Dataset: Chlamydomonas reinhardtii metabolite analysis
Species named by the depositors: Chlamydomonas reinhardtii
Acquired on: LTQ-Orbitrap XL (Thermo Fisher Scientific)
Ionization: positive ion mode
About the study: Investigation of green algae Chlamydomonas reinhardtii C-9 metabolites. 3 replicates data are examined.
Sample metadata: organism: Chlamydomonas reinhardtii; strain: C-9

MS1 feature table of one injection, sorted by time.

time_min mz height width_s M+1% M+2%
29.15 415.4483 1.2e5 133 - -
29.15 210.1160 5.4e4 19 - -
29.21 419.4412 7.6e4 61 - -
29.21 570.8266 4.6e4 127 - -
29.21 693.3382 4.3e4 35 143 -
29.21 609.3022 3.1e4 208 - -
29.21 376.0480 2.9e4 109 - -
29.26 415.6991 5.6e4 115 - -
29.26 405.2153 4.6e4 35 - -
29.26 789.0303 3.2e4 32 - -
29.32 558.5849 1.6e5 251 - -
29.32 339.2095 7.8e4 35 52 -
29.32 317.0767 4.6e4 32 - -
29.32 235.1910 3.5e4 63 - -
29.32 208.1179 3.3e4 19 - -
29.48 789.3649 3.6e4 41 - -
29.48 1475.8757 3.0e4 89 - -
29.48 292.0728 2.9e4 143 - -
29.53 939.1130 3.9e4 22 - -
29.53 1876.7302 2.9e4 22 88 -
29.58 173.0784 7.7e4 159 - -
29.58 226.9514 7.4e4 167 - -
29.63 988.1987 1.7e5 47 - -
29.63 199.1804 1.2e5 655 12 -
29.63 648.9901 5.6e4 41 85 -
29.63 286.0153 3.2e4 425 - -
29.68 524.2666 5.8e4 44 - -
29.68 816.9848 4.5e4 121 39 -
29.73 669.2084 9.7e4 22 63 -
29.73 586.9691 7.9e4 319 - -
29.73 874.9460 5.5e4 57 - -
29.73 1467.6322 5.2e4 16 162 -
29.73 599.6166 3.6e4 38 - -
29.79 677.1972 7.4e4 22 70 -
29.79 189.5486 5.1e4 19 - -
29.79 972.1391 4.4e4 57 - -
29.79 1291.8921 4.0e4 22 - -
29.79 1405.4108 3.2e4 22 - -
29.84 988.5330 1.2e5 50 - -
29.84 971.7380 5.3e4 50 - -
29.84 814.9878 4.3e4 121 - -
29.84 972.3397 3.6e4 60 - -
29.84 939.4476 3.2e4 16 - -
29.89 415.1974 1.5e5 54 - -
29.89 541.6150 1.1e5 57 - -
29.89 987.8642 9.3e4 54 79 -
29.89 578.3108 6.5e4 66 - -
29.89 215.7940 6.4e4 32 - -
29.89 323.1873 5.8e4 19 - -
29.89 575.2640 5.4e4 39 - -
29.89 1360.7597 4.7e4 136 176 -
29.89 1104.7057 4.3e4 130 - -
29.89 823.4093 3.8e4 28 - -
29.89 843.7894 3.8e4 45 - -
29.89 524.6010 3.6e4 50 - -
29.89 378.0456 3.3e4 54 - -
29.94 553.2610 1.6e5 387 - -
29.94 415.4482 1.2e5 57 - -
29.94 551.3513 8.1e4 54 27 -
29.94 257.1623 6.3e4 162 - -
29.94 575.5148 5.5e4 48 - -
29.94 971.9384 4.7e4 73 - -
29.94 1148.0150 3.8e4 83 - -
29.94 579.2700 3.7e4 450 - -
29.94 810.8743 3.4e4 47 63 -
30.00 1700.6620 1.4e5 22 66 36
30.00 850.8344 1.0e5 25 79 -
30.00 599.2820 3.3e4 32 - -
30.00 704.6619 2.9e4 38 - -
30.05 632.3414 1.2e5 35 - -
30.05 150.0761 5.7e4 35 - -
30.05 861.8259 5.5e4 25 98 -
30.05 235.1761 4.7e4 19 - -
30.05 378.0433 4.1e4 97 - -
30.05 810.3885 3.7e4 16 - -
30.05 680.2244 3.6e4 13 - -
30.05 989.2009 3.1e4 50 - -
30.05 261.4909 3.1e4 118 - -
30.10 236.9385 5.8e4 130 - -
30.10 285.9170 5.6e4 69 - -
30.10 575.7654 4.4e4 38 - -
30.10 528.7480 3.2e4 29 - -
30.10 1395.4071 3.0e4 26 63 -
30.16 419.1905 8.9e4 54 - -
30.16 871.8834 4.8e4 54 - -
30.21 201.0566 1.9e5 29 16 -
30.21 401.1058 1.6e5 29 - -
30.21 632.5921 1.6e5 48 39 -
30.21 894.4915 1.2e5 51 - -
30.21 843.1207 8.1e4 48 109 -
30.21 745.9116 7.9e4 54 - -
30.21 202.0644 5.5e4 29 - -
30.21 872.0841 4.7e4 45 - -
30.21 528.9987 4.4e4 39 - -
30.21 872.2845 4.3e4 42 - -
30.26 632.8428 1.1e5 51 - -
30.26 1475.5894 5.5e4 39 - -
30.26 1089.8538 3.2e4 39 - -
30.26 704.9958 3.2e4 45 - -
30.26 633.3447 3.0e4 29 - -
